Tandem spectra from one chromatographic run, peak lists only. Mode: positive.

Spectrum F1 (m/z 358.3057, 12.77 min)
358.3056|100;356.2897|16;338.3416|8;320.3068|7;207.0447|10;201.1621|9;185.1345|7;184.0745|7;150.1237|7;134.9995|9

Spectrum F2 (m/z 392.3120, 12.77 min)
392.3129|100;359.3370|16;264.2698|13;192.9794|12;174.1197|12;173.0708|14;172.1151|10;158.9678|12;149.1305|12;145.0826|11

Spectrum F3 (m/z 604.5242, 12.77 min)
604.5251|100;602.5112|16;602.4559|8;336.9273|11;323.2520|15;321.2354|9;282.2780|14;167.9901|9;150.1330|10;135.0133|10

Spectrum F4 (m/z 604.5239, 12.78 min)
604.5263|100;602.5084|15;481.1558|14;341.8538|10;323.2841|10;322.2444|10;321.2352|12;226.9500|19;173.1310|11;150.1225|20

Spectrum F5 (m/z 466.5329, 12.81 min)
466.5345|100;464.4228|30;464.3311|18;446.8531|11;444.8360|15;311.2922|21;242.2842|11;201.1923|19;184.8881|12;157.1729|13

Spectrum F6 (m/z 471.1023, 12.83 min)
471.1052|100;469.4576|27;468.5479|18;468.4510|19;417.2104|14;200.9540|21;173.1190|25;172.1138|37;163.1071|13;107.0523|15

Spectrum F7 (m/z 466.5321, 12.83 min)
466.5325|100;464.4169|18;311.2994|12;266.1869|9;260.1147|48;240.2087|9;201.1969|11;172.1070|9;157.0864|10;128.1425|8

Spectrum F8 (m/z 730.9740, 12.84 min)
730.9759|26;728.5168|6;727.5633|7;589.5630|6;379.3401|21;378.3338|100;310.3065|9;216.9293|5;185.0768|11;184.0713|41

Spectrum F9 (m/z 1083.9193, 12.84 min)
950.8101|12;916.5441|9;727.5392|8;727.2843|8;618.5552|10;604.4017|10;554.4608|64;553.4579|100;494.5762|8;479.3331|9

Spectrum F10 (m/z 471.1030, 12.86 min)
471.1036|100;469.4599|27;468.4600|32;369.2242|16;312.2936|19;265.9632|28;244.2944|15;200.9514|31;172.1147|26;145.1042|15

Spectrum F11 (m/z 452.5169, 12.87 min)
452.5165|100;450.4045|14;413.2818|15;329.0278|15;315.0111|16;251.1667|13;226.9515|15;167.1477|18;144.0998|25;111.0906|15

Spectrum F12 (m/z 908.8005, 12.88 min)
617.1600|4;555.4644|7;554.4603|38;553.4590|100;493.3774|3;379.3364|30;378.3333|98;378.2961|26;282.2781|3;270.9748|3

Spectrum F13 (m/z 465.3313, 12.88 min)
465.3286|100;463.3190|22;463.1609|12;447.3296|22;314.1675|12;311.2906|29;243.9337|12;201.1960|16;158.9653|14;120.0906|15

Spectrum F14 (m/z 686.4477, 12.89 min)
686.4479|100;684.4229|6;683.4660|6;671.6238|8;553.4615|6;378.3320|8;322.9695|7;190.9665|7;156.1101|6;150.1325|8

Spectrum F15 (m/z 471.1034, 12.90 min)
471.1061|100;469.4614|6;469.3738|5;468.4588|6;450.8631|3;442.3254|4;173.1152|6;172.1145|20;129.1447|4;116.0526|25

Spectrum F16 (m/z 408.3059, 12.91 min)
408.3082|63;270.9781|9;265.2702|10;264.2674|14;205.0880|10;204.0866|61;184.0741|28;173.1173|14;172.1148|100;116.0530|14

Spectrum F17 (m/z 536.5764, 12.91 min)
536.5761|100;534.5073|23;533.4820|13;317.9568|13;282.2784|20;281.2915|20;205.0820|12;204.0943|19;184.8909|12;172.1163|19

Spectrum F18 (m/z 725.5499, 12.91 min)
725.5568|100;723.4855|12;721.4619|11;667.4877|13;635.0621|12;543.4922|17;542.4961|29;431.1725|20;420.8892|13;158.9678|13

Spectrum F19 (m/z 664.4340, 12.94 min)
662.5059|100;661.4475|91;595.3211|86;491.1915|86;462.1821|86;369.3498|87;327.0193|91;243.9513|94;189.1409|99;158.9691|86

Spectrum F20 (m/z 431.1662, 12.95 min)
316.1231|3;245.0926|9;229.0771|12;228.0834|11;227.0814|100;226.9550|5;173.1233|3;172.1190|28;116.0555|14

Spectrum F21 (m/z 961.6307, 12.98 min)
553.4578|8;434.1671|4;433.1654|18;432.1716|24;431.1711|100;245.0870|4;229.0722|7;228.0803|5;227.0787|30;172.1169|12

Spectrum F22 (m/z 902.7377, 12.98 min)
776.6109|6;759.3358|5;496.5764|14;495.5742|36;494.5706|100;439.9516|5;431.1656|9;409.1904|5;243.9359|4;172.1201|8

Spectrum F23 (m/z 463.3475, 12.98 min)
463.3516|100;461.4197|17;461.3377|67;460.3387|17;431.2373|14;424.3261|21;419.3394|16;278.0405|13;242.2420|13;179.0830|13

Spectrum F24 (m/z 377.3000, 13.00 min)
377.3007|100;360.2277|12;337.2514|7;319.2604|9;318.2839|8;284.2072|9;207.2136|9;173.0786|9;161.1330|11;133.1030|7

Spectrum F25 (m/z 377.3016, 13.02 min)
377.3024|100;368.1998|12;343.1428|9;338.2645|10;334.3082|11;226.9498|8;175.9574|9;158.9644|12;135.0017|10;111.1199|13

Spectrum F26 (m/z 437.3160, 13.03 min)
437.3183|100;435.8030|24;435.3185|22;397.3147|16;370.2840|15;351.1857|15;268.2651|25;243.9459|18;242.1959|16;158.9702|20

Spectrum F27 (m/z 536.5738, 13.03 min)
536.5747|100;534.5025|24;534.2542|10;520.4886|9;288.8493|10;284.2903|17;282.2725|20;245.8957|10;226.9483|10;194.9360|9

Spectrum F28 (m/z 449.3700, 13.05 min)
449.3704|100;447.3566|6;447.3249|6;447.2399|6;426.3077|7;342.2401|5;311.3080|8;310.3053|7;169.9825|5;167.9916|19

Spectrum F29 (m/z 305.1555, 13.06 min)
305.1568|100;303.1516|9;285.2733|7;243.2097|10;240.8751|6;229.2024|10;201.8710|6;187.1708|12;173.0497|7;159.1157|7

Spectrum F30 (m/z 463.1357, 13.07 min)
463.1363|100;461.3387|70;259.0489|35;236.0612|24;227.0773|31;172.1140|43;150.1241|21;140.1379|26;139.1366|18;116.0518|31

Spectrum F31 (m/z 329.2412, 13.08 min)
329.2415|100;327.2546|11;327.2267|8;286.3212|6;286.2794|20;261.1324|7;216.8748|7;203.1398|6;167.1861|6;123.1190|9

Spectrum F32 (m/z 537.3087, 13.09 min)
537.3078|100;535.4927|15;535.3477|7;534.5084|11;497.3697|8;490.1685|6;284.2949|16;282.2810|7;201.0293|6;173.1335|6

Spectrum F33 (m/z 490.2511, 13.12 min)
490.2528|100;488.4341|23;488.1204|14;487.1132|23;449.3554|14;449.3216|13;447.3560|16;361.0996|22;172.1103|18;150.1269|20

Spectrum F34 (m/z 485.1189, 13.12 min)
485.1193|100;483.3695|25;482.5499|12;482.4612|12;368.9945|7;226.2126|8;186.1336|9;172.1151|26;150.1252|14;116.0534|18

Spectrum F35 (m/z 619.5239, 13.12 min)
619.5245|100;558.0085|23;540.0029|55;477.9908|23;393.9708|28;349.9658|28;331.9516|29;289.9400|21;269.9421|19;150.1270|71

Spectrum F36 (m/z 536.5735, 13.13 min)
536.5756|100;534.5012|35;534.4146|12;534.3702|17;533.8530|31;533.3606|26;285.3003|13;284.2896|15;162.9977|10;155.0699|11

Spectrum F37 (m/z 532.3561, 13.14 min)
532.3561|100;530.4694|16;492.3078|7;490.2258|7;449.2498|7;421.3443|10;260.9556|9;226.9611|7;150.1276|11;107.0460|9

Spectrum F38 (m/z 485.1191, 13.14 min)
485.1179|100;483.5514|11;483.4872|14;483.3578|30;482.5504|20;482.4680|12;421.9060|12;186.1314|26;172.1150|27;116.0545|34

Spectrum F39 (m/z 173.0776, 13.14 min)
173.0788|100;160.0983|14;159.0956|26;135.1057|9

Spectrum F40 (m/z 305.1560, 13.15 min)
305.1567|100;303.2231|9;303.1335|10;290.8924|9;273.2529|9;246.1485|10;239.1578|9;207.1763|8

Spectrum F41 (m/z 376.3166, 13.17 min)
376.3194|100;374.3447|14;374.3049|14;374.1611|13;349.2640|13;317.2776|13;286.0320|13;264.8863|13;256.1653|13;225.0516|15

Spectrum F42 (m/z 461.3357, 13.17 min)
461.3369|100;459.3713|14;459.3153|19;458.3907|14;367.3412|9;241.1132|9;200.9500|9;196.1691|10;172.1113|9;121.1025|8

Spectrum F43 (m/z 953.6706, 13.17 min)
953.6730|100;685.8509|8;495.5801|8;494.5596|12;437.1545|9;394.8790|9;300.0434|9;270.9780|16;200.9505|14;172.1217|9

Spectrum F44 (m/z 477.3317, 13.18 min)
477.3329|100;475.4050|13;475.3207|19;475.0975|18;474.3850|8;474.1101|9;417.2755|7;326.3152|7;275.0444|10;167.0694|7

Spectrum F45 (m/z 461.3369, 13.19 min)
461.3374|100;459.3239|16;421.3018|8;420.3342|8;337.3138|8;275.1812|8;237.0545|9;164.0668|9;147.1129|9;129.9897|10

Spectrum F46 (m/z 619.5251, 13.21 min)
619.5254|100;558.0139|7;540.0045|8;477.9865|5;475.9960|4;455.9865|5;393.9763|8;323.2530|4;312.3232|4;150.1277|5

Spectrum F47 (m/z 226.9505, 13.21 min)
225.1353|83;184.1988|54;184.0962|44;170.1535|92;167.1426|76;163.9648|100;158.9667|83;118.9679|54;116.9706|94;96.9394|95

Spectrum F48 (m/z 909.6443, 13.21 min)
909.6490|100;739.4647|6;598.4767|7;506.8719|6;466.5312|6;454.8740|7;428.8804|6;392.3522|6;362.9281|6;305.9810|6

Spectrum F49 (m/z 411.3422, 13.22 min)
411.3438|100;409.2685|16;377.2871|13;301.1407|11;287.1642|11;229.0551|10;220.9238|11;216.9221|10;185.2158|12;136.0026|10

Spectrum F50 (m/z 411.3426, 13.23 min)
411.3442|100;409.3414|15;409.2729|18;409.1804|15;365.1591|16;359.4013|15;203.1770|15;161.0649|14;145.0994|19;107.9644|18

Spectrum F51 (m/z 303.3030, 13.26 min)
303.3041|74;301.0718|61;268.1160|100;221.2287|74;202.8737|56;119.0874|87;107.0833|71

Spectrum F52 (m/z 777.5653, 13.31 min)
777.5684|100;775.6353|6;775.5986|8;775.5566|8;774.5814|9;773.5208|6;451.3789|6;422.8555|6;325.3345|6;135.1036|6

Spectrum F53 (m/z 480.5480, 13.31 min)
480.5499|100;478.4384|16;478.3955|11;478.3382|9;477.3898|18;477.3291|6;446.3192|5;413.8878|5;413.2715|7;242.9308|5

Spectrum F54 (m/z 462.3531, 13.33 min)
462.3517|100;460.3841|11;460.3232|10;459.3193|9;453.5547|10;359.3080|10;358.3044|10;150.1278|46;111.0780|10;107.9665|8

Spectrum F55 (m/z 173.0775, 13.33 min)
173.0795|100;160.1046|10;159.0883|5;158.0945|10;146.0863|9;145.0754|8;120.0819|12

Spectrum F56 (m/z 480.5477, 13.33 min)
480.5490|100;478.4393|10;478.3870|7;478.3341|16;477.3298|7;413.2688|7;269.2021|5;242.2798|5;228.2802|6;171.9730|5

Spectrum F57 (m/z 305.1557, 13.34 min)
305.1563|100;303.1452|11;299.8849|7;298.0439|6;285.0300|6;259.2163|6;241.1875|5;212.2343|8;103.0908|8;50.0491|7

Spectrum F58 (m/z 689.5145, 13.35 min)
689.5142|100;687.4130|3;687.1235|3;686.4349|7;621.5351|3;619.5314|5;420.8954|5;335.3137|3;245.9489|3;150.1281|4

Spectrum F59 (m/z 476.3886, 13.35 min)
476.3884|100;474.4015|48;474.1010|62;473.3765|26;473.2438|22;473.1042|56;270.9806|25;226.2475|20;135.0028|44;116.0516|20

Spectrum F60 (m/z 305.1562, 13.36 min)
305.1553|100;303.3031|7;303.1437|8;303.0259|7;285.0334|8;266.9245|5;255.2011|8;220.1908|8;144.9844|7;137.0980|6

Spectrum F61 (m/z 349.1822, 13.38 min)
349.1844|100;347.1696|14;306.2633|16;265.9648|12;265.2662|16;264.2752|13;213.0092|14;198.8683|14;184.0719|25;150.1238|13

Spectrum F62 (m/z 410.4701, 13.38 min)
410.4708|100;408.3836|14;408.2388|7;339.2428|9;237.1679|11;218.9110|8;214.2512|7;184.0757|19;129.9852|8;106.0662|9

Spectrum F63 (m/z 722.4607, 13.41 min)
722.4604|100;719.5687|12;719.4745|10;686.4493|13;685.4353|74;534.3521|16;533.3482|11;507.3235|18;311.3026|9;226.9502|10

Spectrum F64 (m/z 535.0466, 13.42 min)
532.4846|4;474.1049|8;473.1023|39;472.1052|19;471.1045|100;282.2782|3;174.1099|4;173.1189|4;172.1147|39;116.0524|22

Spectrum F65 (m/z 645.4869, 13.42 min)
645.4897|84;643.4232|16;479.2501|11;358.2060|11;354.8915|13;226.9505|11;223.9185|11;151.1329|11;150.1271|100;136.1093|12

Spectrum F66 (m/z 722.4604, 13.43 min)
722.4606|35;685.4338|100;542.4934|8;534.3445|6;533.3359|7;508.3363|8;507.3241|12;473.0993|7;150.1275|10;135.0017|6

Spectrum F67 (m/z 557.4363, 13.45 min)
557.4370|100;555.4680|2;555.3965|7;554.4804|3;514.4069|2;511.3980|2;244.0703|2;218.9197|4;172.1138|3;150.1266|4

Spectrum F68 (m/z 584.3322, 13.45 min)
584.3334|100;582.3945|29;536.5787|14;455.1817|22;395.2124|18;282.2746|22;175.9537|12;172.1143|15;156.1384|21;150.1267|22

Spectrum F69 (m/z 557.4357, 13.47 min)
557.4384|100;555.4766|9;555.4507|11;555.3951|17;515.4318|7;282.2789|7;244.0829|5;200.9503|5;150.1285|8;140.1499|6

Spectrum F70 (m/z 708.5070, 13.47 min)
708.5091|69;664.4590|60;663.4588|85;552.3281|20;551.3271|26;496.2616|19;495.2645|100;439.1995|61;200.9487|20;173.0771|29

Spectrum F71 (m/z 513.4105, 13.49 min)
513.4124|100;511.4991|6;511.3904|6;511.3137|11;510.4951|11;510.3195|7;475.3140|6;473.3795|5;226.9508|6;105.0704|5

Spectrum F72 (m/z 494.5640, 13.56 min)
494.5667|100;492.5451|2;492.4536|4;456.2141|2;455.3269|1;454.2139|3;243.2863|2;242.2862|2;172.1158|2;127.1510|1

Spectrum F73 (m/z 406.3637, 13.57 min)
406.3656|100;388.3103|14;362.9036|13;297.2234|14;270.9754|13;206.0952|14;201.1623|13;184.0744|14;152.0147|26;135.0004|13

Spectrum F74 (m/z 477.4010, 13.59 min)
477.4027|100;475.3882|9;475.0978|12;474.4659|5;282.2811|6;270.9742|5;196.1276|4;174.1154|4;135.0019|8;117.0574|4

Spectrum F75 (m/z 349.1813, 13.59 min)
349.1837|100;347.1588|6;335.3141|10;334.1671|10;317.3294|7;315.7537|9;265.9696|10;158.9604|7

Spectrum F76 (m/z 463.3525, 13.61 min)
463.3533|100;461.3376|16;296.2926|10;262.1372|3;242.2884|8;213.1254|3;200.9563|4;192.9187|4;182.0604|3;167.0346|4

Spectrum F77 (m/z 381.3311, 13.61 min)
381.3337|100;379.1953|8;315.2056|10;226.9456|8;221.1517|9;204.1796|8;184.8882|9;158.9654|11;128.1425|8;116.0534|8

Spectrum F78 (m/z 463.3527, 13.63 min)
463.3537|100;461.3948|4;461.3386|21;354.3745|4;270.9879|4;268.2234|5;242.2814|6;218.9227|4;149.0333|4;132.9906|4

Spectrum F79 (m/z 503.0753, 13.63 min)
501.4035|16;500.5180|39;464.3573|30;463.3542|100;462.3369|22;461.3373|37;460.3305|18;459.3267|21;301.2823|15;203.1741|20

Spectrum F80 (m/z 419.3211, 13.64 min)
417.1819|13;286.9686|11;227.1424|15;216.9185|16;209.1289|9;167.0326|18;150.0255|16;149.0239|100;127.1487|10;121.0281|16

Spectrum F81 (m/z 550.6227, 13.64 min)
550.6298|100;548.5186|40;548.4271|12;547.5106|12;547.3836|16;509.3795|23;461.3314|14;381.2831|12;298.3470|11;255.9392|12

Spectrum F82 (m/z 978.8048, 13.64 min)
840.6926|8;562.5064|18;561.5040|31;560.5816|8;560.4978|100;442.3026|19;441.8914|8;441.2982|40;314.1640|7;233.9088|7

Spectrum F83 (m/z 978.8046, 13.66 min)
653.6324|13;562.4974|24;561.5060|38;560.4978|100;519.2911|13;441.8736|11;441.2948|14;440.9496|14;400.1008|11;362.9338|11

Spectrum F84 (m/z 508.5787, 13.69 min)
508.5773|56;506.4716|27;506.4179|8;483.1530|8;467.3403|11;465.3689|13;464.3663|18;443.3084|9;442.2978|36;441.2949|100

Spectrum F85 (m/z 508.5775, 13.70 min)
508.5783|100;506.4680|21;505.4442|14;467.3865|13;464.3529|14;442.3019|57;441.2939|79;257.2652|10;256.2651|11;197.1207|10

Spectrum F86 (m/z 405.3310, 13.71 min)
405.3293|100;403.3020|17;199.1432|18;173.0812|22;168.9951|27;167.9936|71;160.1215|18;135.0026|47;109.1005|20;95.0848|17

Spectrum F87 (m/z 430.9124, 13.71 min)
429.3105|24;428.2991|7;413.3410|6;390.3607|11;389.3541|35;388.3544|100;284.3011|8;275.2766|6;226.9502|27;116.0520|9

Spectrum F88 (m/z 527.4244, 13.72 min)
527.4250|100;525.5170|27;525.3824|14;524.5203|10;485.3640|12;441.2870|11;218.0281|15;205.0022|10;185.1398|11;134.9532|9

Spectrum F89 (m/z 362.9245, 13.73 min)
337.8986|8;285.2979|9;284.3325|14;284.2939|46;226.9513|100;211.0413|9;202.0183|8;167.9906|10;158.9610|22;114.0913|9

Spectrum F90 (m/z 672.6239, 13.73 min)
672.6230|73;670.5457|35;670.4397|68;669.4348|57;468.1092|27;314.0664|69;282.0943|100;172.1154|54;156.1367|48;150.1265|66

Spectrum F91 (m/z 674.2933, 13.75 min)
674.2924|100;672.6234|57;671.4456|24;315.0733|29;314.0702|71;282.0956|49;211.0948|24;210.0917|46;150.1266|45;136.1104|30

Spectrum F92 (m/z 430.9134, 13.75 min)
429.3104|19;390.3667|19;389.3539|16;388.3525|22;275.2735|23;274.2749|19;226.9505|100;176.1054|15;158.9650|15;149.1281|16

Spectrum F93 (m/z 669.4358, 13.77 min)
669.4412|100;666.5968|12;648.4421|11;466.1144|16;325.1767|15;226.9535|11;173.0736|10;151.1289|19;150.1282|64;116.0529|11

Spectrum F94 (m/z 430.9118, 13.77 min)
428.2256|10;392.3721|9;333.2253|15;256.2547|9;227.8821|10;226.9503|100;178.0016|12;163.1123|10;158.9657|29;107.9665|12

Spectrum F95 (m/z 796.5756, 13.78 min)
667.5097|10;597.9537|10;261.1362|10;254.9184|10;200.9535|9;173.0736|12;151.1300|11;150.1284|100;136.1098|44;134.0962|11

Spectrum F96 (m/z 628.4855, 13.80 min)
626.5493|18;626.4902|13;626.4462|19;625.5507|12;562.5076|13;561.5010|52;560.4969|100;173.0771|32;172.1164|20;150.1276|95

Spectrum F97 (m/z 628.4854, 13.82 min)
628.4780|27;626.5737|24;626.5172|24;562.4960|22;561.5030|62;560.4988|91;172.1156|23;151.1317|24;150.1273|100;136.1107|23

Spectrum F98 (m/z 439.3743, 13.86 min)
439.3752|100;437.3492|4;419.2699|3;399.2216|2;382.2670|2;372.9815|2;226.9584|2;211.1572|2;135.0094|2;110.1070|3

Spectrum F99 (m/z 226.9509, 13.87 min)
225.1342|71;184.2015|55;184.0989|59;181.0896|60;167.0731|63;166.1560|62;159.0783|54;158.9686|66;139.9792|58;90.9734|100

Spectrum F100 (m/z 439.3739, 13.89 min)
439.3777|100;437.2298|8;399.0904|7;383.2131|7;371.2041|8;331.3388|7;135.0019|7;132.1017|7;131.0880|7;117.1063|7

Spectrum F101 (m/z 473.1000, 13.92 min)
473.1001|13;471.3470|11;471.1040|18;470.4710|12;470.3869|24;432.3304|10;311.3140|12;310.3091|100;270.9792|16;200.9516|34

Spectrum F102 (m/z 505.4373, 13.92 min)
505.4325|100;503.5100|16;503.4308|21;503.3937|27;502.4958|15;465.3676|27;463.3519|69;462.3406|18;461.3391|49;150.1237|21

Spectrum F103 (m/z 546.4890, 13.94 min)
546.4930|100;544.5992|15;544.4810|28;544.3924|14;543.3896|14;503.4257|18;292.2929|12;249.1805|12;150.1294|28;135.9261|12

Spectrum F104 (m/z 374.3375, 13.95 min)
374.3376|100;345.9730|4;332.1689|5;332.1435|7;308.8951|5;304.9761|5;276.1725|5;190.0519|5;135.0065|6;121.0654|7

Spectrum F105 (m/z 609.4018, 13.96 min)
609.4052|100;607.3912|39;498.2844|19;497.2772|46;442.2244|19;441.2120|29;336.9347|17;310.3063|17;150.1277|23;135.0013|17

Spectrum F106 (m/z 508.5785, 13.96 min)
508.5805|100;506.4750|18;505.5266|7;505.4425|9;505.3828|6;485.3344|7;467.3199|9;256.3000|12;228.2361|5;172.1126|10

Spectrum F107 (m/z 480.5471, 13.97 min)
480.5490|100;478.4430|51;478.4110|10;478.3020|9;443.3274|10;441.3158|10;311.3135|35;310.3107|22;216.9211|16;150.1262|14

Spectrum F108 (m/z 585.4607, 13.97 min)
583.4178|29;583.1935|29;543.4693|34;542.4436|64;349.1428|31;312.9694|26;283.2621|39;150.1250|100;149.0424|32;135.0042|27

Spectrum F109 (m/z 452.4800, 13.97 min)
452.4802|100;409.3535|6;370.3610|7;352.3656|6;256.2602|16;228.2312|7;205.1904|6;133.1036|7;116.1048|6;102.0909|6

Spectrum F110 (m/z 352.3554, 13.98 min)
352.3587|100;350.1853|13;312.3265|8;310.3166|8;298.3152|10;261.1101|10;216.9259|7;158.9602|18;156.1373|7;140.1416|7

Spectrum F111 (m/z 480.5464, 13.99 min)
480.5486|100;477.4034|14;442.1369|16;441.3181|17;311.3172|11;310.3104|17;256.2574|12;242.9244|10;240.2319|13;216.9190|11

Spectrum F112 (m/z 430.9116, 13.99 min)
429.3648|11;429.3176|8;428.2990|9;392.2731|9;362.9373|8;302.3090|10;228.9586|8;226.9510|100;206.1007|8;174.0829|9

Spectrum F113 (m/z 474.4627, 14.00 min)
474.4661|100;472.4094|29;472.1173|17;471.3436|20;433.3478|18;336.9223|18;310.3105|35;270.9777|25;167.9964|16;135.0035|28

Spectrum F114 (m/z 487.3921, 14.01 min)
487.3968|100;485.3716|60;484.4755|58;352.8997|55;282.2816|78;226.9494|62;216.9250|51;206.1053|62;172.1161|89;118.0558|47

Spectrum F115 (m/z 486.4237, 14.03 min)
486.4246|100;484.3870|19;445.3460|28;443.3249|34;443.1224|13;442.4178|15;282.2745|18;216.9238|17;172.1173|13;158.9679|13

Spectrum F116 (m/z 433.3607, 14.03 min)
433.3642|100;431.3411|23;335.2045|10;275.1779|10;252.8793|18;226.9481|38;172.1114|11;169.9901|12;151.0298|11;121.0982|10

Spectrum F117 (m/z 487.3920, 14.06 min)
485.4999|60;485.4308|30;485.3801|100;485.1940|31;445.3490|41;420.2199|30;246.2143|32;216.9221|68;129.9897|32;127.0567|32

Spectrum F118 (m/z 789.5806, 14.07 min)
789.5836|100;585.4321|17;362.9261|17;337.1712|16;294.9357|26;236.1789|17;226.9502|32;216.9271|22;173.0761|16;151.1301|16

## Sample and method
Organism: Streptococcus sp. C150
MS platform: maXis
Material: biofilm extract
Project: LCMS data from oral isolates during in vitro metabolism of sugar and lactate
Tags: oral bacteria
